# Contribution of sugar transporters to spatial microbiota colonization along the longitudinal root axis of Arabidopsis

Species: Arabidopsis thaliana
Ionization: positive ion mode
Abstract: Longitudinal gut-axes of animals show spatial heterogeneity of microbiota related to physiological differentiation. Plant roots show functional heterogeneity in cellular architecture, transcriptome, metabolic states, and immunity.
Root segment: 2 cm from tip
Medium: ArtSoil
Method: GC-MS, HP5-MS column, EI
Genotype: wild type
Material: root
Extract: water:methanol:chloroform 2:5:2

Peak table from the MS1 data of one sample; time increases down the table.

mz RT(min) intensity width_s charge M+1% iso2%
291.109 10.80 5.7e3 2 1 29 36
60.031 10.80 4.5e3 2 - - -
71.027 10.80 4.3e3 2 - - -
85.044 10.80 4.3e3 4 - - -
248.057 10.80 4.2e3 2 - - -
152.029 10.80 3.2e3 1 - - -
259.076 10.80 3.0e3 2 - - -
159.031 10.80 2.9e3 1 - - -
246.198 10.80 2.8e3 1 - - -
237.105 10.80 2.8e3 2 - - -
85.009 10.80 2.5e3 1 - - -
105.065 10.80 2.3e3 2 - - -
161.074 10.80 2.0e3 2 - - -
113.026 10.80 2.0e3 2 - - -
267.103 10.80 1.7e4 2 1 19 -
134.043 10.80 1.7e4 2 - - -
61.011 10.80 1.3e4 2 - - -
76.026 10.80 1.2e4 2 - - -
118.996 10.80 7.0e3 2 1 14 -
70.022 10.80 6.2e3 2 - - -
173.035 10.80 5.7e3 2 - - -
105.014 10.80 3.3e3 2 - - -
221.210 10.80 3.2e3 2 - - -
185.041 10.80 3.1e3 2 - - -
231.081 10.80 3.0e3 2 - - -
232.087 10.80 2.3e3 1 - - -
87.060 10.80 2.2e3 3 - - -
83.031 10.80 2.2e3 2 - - -
102.964 10.80 2.1e3 2 - - -
229.031 10.80 2.1e3 2 - - -
89.040 10.81 2.0e3 2 - - -
157.087 10.82 3.9e3 2 - - -
156.079 10.82 2.2e3 2 - - -
158.061 10.82 4.9e3 2 - - -
186.055 10.82 2.3e3 2 - - -
140.049 10.82 2.0e3 2 - - -
243.092 10.83 2.7e3 1 - - -
81.067 10.85 2.3e3 3 - - -
67.052 10.86 2.6e3 4 - - -
97.098 10.88 3.0e3 3 - - -
